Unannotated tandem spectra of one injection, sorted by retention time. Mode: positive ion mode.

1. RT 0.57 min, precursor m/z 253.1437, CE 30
mz <- c(123.080, 253.141, 141.436, 60.237, 105.011)
intensity <- c(999, 894, 729, 687, 658)

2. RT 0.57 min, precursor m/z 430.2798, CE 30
mz <- c(88.112, 113.018, 55.081, 365.398)
intensity <- c(999, 387, 321, 292)

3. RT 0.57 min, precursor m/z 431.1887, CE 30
mz <- c(88.112, 59.060, 91.048, 168.011)
intensity <- c(999, 778, 526, 461)

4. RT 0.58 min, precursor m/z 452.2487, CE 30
mz <- c(99.044, 97.064, 130.862, 68.907, 111.986, 145.848)
intensity <- c(999, 908, 799, 798, 778, 768)

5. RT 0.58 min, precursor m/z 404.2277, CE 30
mz <- c(88.112, 97.065, 99.044, 185.047, 123.080, 300.829, 113.061, 226.192, 72.062, 78.886)
intensity <- c(999, 603, 532, 524, 498, 483, 476, 447, 419, 410)

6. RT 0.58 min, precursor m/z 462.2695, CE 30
mz <- c(88.112, 102.128, 97.065, 74.096, 123.081, 230.999, 71.081, 87.109, 83.105)
intensity <- c(999, 833, 575, 408, 390, 354, 345, 336, 316)

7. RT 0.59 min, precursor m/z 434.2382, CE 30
mz <- c(88.112, 99.044, 97.064, 78.871, 109.065, 424.127, 73.988)
intensity <- c(999, 590, 543, 458, 452, 390, 365)

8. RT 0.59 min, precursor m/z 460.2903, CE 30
mz <- c(216.124, 88.112, 102.128, 119.085, 246.135, 97.065, 123.116, 330.745, 137.116)
intensity <- c(999, 662, 525, 506, 444, 419, 326, 263, 254)

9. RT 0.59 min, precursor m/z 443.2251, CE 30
mz <- c(67.004, 357.397, 102.128, 92.939, 177.024, 101.035, 77.097)
intensity <- c(999, 943, 934, 916, 898, 879, 876)

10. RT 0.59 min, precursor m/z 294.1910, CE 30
mz <- c(83.604, 59.870, 171.359, 60.204)
intensity <- c(999, 865, 850, 803)

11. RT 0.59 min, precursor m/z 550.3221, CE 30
mz <- c(88.112, 519.343, 514.726, 85.007)
intensity <- c(999, 773, 772, 621)

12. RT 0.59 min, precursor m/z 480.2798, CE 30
mz <- c(101.059, 57.914, 374.160, 241.981, 97.065, 176.860)
intensity <- c(999, 650, 648, 580, 577, 568)

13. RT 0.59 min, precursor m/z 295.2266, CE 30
mz <- c(123.080)
intensity <- c(999)

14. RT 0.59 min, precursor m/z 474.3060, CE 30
mz <- c(88.112, 363.174, 321.922, 406.954, 247.216)
intensity <- c(999, 747, 369, 366, 365)

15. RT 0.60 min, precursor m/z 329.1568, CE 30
mz <- c(284.162, 97.065, 124.349, 85.494)
intensity <- c(999, 895, 871, 721)

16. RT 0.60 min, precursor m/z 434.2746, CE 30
mz <- c(88.112, 97.064, 123.080, 99.044, 183.103, 184.811, 260.902, 227.068, 330.191)
intensity <- c(999, 512, 390, 383, 377, 375, 368, 332, 330)

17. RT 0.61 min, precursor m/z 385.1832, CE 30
mz <- c(88.112, 118.065, 268.081)
intensity <- c(999, 871, 620)

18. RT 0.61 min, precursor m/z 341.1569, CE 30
mz <- c(123.080, 97.065, 341.154, 146.915, 146.947)
intensity <- c(999, 604, 602, 573, 509)

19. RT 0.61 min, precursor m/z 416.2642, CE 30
mz <- c(119.085, 120.089, 216.123, 202.107, 123.116)
intensity <- c(999, 602, 58, 38, 31)

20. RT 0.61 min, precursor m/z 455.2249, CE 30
mz <- c(159.277, 126.944, 57.873, 107.029)
intensity <- c(999, 961, 956, 885)

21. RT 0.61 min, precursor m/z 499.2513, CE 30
mz <- c(123.042, 491.966, 57.995, 59.060)
intensity <- c(999, 879, 874, 800)

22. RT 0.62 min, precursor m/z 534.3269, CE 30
mz <- c(88.112, 99.044, 133.086, 339.290, 236.014, 89.060, 97.064, 141.076, 444.981, 519.856, 128.920)
intensity <- c(999, 910, 862, 755, 743, 733, 704, 640, 592, 570, 537)

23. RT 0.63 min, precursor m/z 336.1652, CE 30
mz <- c(97.065, 101.060, 123.080, 57.070, 118.066, 115.075, 169.085, 118.055, 123.065, 122.998)
intensity <- c(999, 823, 728, 571, 556, 544, 507, 490, 453, 439)

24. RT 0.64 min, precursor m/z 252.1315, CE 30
mz <- c(252.131, 121.065, 89.060, 131.110, 148.035)
intensity <- c(999, 178, 130, 94, 75)

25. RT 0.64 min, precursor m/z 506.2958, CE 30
mz <- c(88.112, 113.060, 125.095, 479.340, 110.047, 149.928, 200.189, 271.854)
intensity <- c(999, 572, 506, 449, 423, 387, 385, 375)

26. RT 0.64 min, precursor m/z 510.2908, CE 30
mz <- c(113.060, 184.073, 79.235, 67.732, 101.034)
intensity <- c(999, 666, 560, 519, 515)

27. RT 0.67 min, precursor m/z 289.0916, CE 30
mz <- c(189.076, 145.050, 106.086, 99.044, 88.076, 60.081, 196.974, 159.159, 88.929)
intensity <- c(999, 833, 809, 510, 452, 421, 345, 330, 289)

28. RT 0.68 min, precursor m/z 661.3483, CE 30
mz <- c(247.144, 133.076, 184.073, 83.943, 72.954)
intensity <- c(999, 75, 58, 44, 42)

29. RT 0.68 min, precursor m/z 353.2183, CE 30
mz <- c(353.219, 253.129, 213.098, 196.072, 102.128, 222.897, 150.811, 223.971, 85.030, 70.939)
intensity <- c(999, 994, 392, 385, 146, 97, 96, 96, 94, 86)

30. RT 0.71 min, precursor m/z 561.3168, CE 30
mz <- c(147.113, 130.086, 146.154, 537.316)
intensity <- c(999, 270, 68, 64)

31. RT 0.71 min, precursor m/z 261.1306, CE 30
mz <- c(261.132, 96.922, 102.091, 55.957, 106.863)
intensity <- c(999, 36, 24, 20, 16)

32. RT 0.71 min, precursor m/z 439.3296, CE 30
mz <- c(202.179, 60.081, 51.982, 146.986)
intensity <- c(999, 316, 309, 301)

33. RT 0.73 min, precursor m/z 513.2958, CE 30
mz <- c(99.091, 100.112, 119.085)
intensity <- c(999, 355, 87)

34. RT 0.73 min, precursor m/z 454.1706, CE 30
mz <- c(454.169, 60.081, 259.708, 353.434)
intensity <- c(999, 12, 11, 10)

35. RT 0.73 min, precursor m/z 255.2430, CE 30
mz <- c(255.244, 104.992, 123.117, 237.195, 139.112, 155.118, 109.101, 84.080, 100.109, 65.061, 217.869, 149.963)
intensity <- c(999, 238, 106, 92, 79, 72, 68, 66, 61, 61, 61, 60)

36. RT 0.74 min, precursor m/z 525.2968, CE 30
mz <- c(525.298, 111.091, 252.132, 87.039, 395.031)
intensity <- c(999, 702, 135, 79, 78)

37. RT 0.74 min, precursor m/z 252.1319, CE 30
mz <- c(252.132, 252.164, 252.203, 252.235, 252.099)
intensity <- c(999, 39, 38, 24, 22)

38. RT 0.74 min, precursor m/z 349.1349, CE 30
mz <- c(349.134, 267.061, 60.081, 184.169, 185.172, 284.348, 301.943)
intensity <- c(999, 383, 251, 105, 100, 70, 70)

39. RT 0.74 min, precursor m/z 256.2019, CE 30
mz <- c(256.200, 198.124, 155.118, 238.217, 133.086, 118.023, 89.059, 111.045)
intensity <- c(999, 863, 854, 774, 475, 289, 271, 268)

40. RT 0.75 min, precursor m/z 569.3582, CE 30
mz <- c(155.118, 155.155, 364.862, 296.156, 550.021)
intensity <- c(999, 337, 152, 146, 125)

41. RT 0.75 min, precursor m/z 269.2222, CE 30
mz <- c(104.992, 186.995, 269.223)
intensity <- c(999, 130, 34)

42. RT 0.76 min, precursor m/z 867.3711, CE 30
mz <- c(453.167, 454.173)
intensity <- c(999, 35)

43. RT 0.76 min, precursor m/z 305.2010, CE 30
mz <- c(305.202, 60.081)
intensity <- c(999, 66)

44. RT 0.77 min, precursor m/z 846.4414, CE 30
mz <- c(119.085, 184.073, 135.081, 120.910)
intensity <- c(999, 669, 407, 94)

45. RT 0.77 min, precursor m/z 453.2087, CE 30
mz <- c(50.352, 299.202)
intensity <- c(999, 241)

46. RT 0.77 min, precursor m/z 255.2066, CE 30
mz <- c(255.208, 238.217, 169.047, 123.116, 111.044, 127.112, 155.118, 154.123, 109.101, 97.065, 191.880, 83.901, 199.146)
intensity <- c(999, 402, 263, 263, 209, 208, 208, 177, 166, 143, 141, 132, 128)

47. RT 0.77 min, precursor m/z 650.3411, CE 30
mz <- c(236.137, 437.195, 184.073)
intensity <- c(999, 172, 169)

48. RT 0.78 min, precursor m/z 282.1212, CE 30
mz <- c(120.044, 104.992, 60.081, 233.885, 109.041)
intensity <- c(999, 869, 791, 326, 295)

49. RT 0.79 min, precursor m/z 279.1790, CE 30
mz <- c(279.182, 58.065, 149.023, 123.116, 171.127, 216.125, 120.081, 194.126, 72.081, 220.107, 258.169, 170.165, 173.163, 256.868)
intensity <- c(999, 143, 140, 137, 135, 122, 107, 94, 88, 87, 81, 78, 78, 75)

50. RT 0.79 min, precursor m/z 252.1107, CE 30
mz <- c(89.059, 59.049, 234.222, 133.086, 107.085)
intensity <- c(999, 649, 582, 409, 392)

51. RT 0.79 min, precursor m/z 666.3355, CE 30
mz <- c(252.132, 437.193, 184.074, 252.163, 428.693, 253.139)
intensity <- c(999, 272, 179, 80, 46, 40)

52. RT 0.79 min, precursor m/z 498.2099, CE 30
mz <- c(184.170, 201.833, 498.216, 104.895, 134.857, 396.819, 109.849)
intensity <- c(999, 245, 231, 198, 185, 177, 175)

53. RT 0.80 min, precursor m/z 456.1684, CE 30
mz <- c(102.091, 456.172, 123.117, 274.034, 72.953)
intensity <- c(999, 824, 454, 314, 260)

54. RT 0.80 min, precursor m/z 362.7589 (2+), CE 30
mz <- c(362.759, 102.091, 312.715, 123.116, 541.349, 202.107, 220.118, 212.164, 585.377, 313.216, 341.243, 140.144, 542.351, 171.126)
intensity <- c(999, 419, 251, 247, 240, 187, 112, 112, 106, 101, 81, 75, 63, 56)

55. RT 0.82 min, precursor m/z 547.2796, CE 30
mz <- c(133.076)
intensity <- c(999)

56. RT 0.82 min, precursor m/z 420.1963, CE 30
mz <- c(60.081, 209.060, 90.440, 119.193)
intensity <- c(999, 505, 408, 378)

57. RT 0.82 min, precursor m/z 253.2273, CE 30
mz <- c(253.229, 135.117, 123.080, 235.170, 121.101, 217.159, 89.060, 125.096, 109.101, 83.049, 130.015, 95.085)
intensity <- c(999, 504, 474, 469, 441, 379, 345, 337, 314, 302, 254, 249)

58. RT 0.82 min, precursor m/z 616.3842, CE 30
mz <- c(202.181, 184.073, 447.963, 384.393, 195.202)
intensity <- c(999, 557, 391, 362, 355)

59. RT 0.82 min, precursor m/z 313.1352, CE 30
mz <- c(155.032, 181.047, 159.066, 95.947)
intensity <- c(999, 676, 377, 222)

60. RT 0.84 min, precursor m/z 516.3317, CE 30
mz <- c(102.127, 184.074)
intensity <- c(999, 32)

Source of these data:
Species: Caenorhabditis elegans
Instrument: Thermo Orbitrap ID-X Tribrid
Sample: material: whole worms (day 1 adults); medium: NGM plates with OP50, 51 mM NaCl; time: day 1 adult; genotype: osm-8(dr170) ptr-23(dr180) double mutant; method: positive mode lipidomics, C18; chromatography: Reversed phase; Thermo Accucore Vanquish C18+ UHPLC (100 x 2.1mm, 1.5um)
Project: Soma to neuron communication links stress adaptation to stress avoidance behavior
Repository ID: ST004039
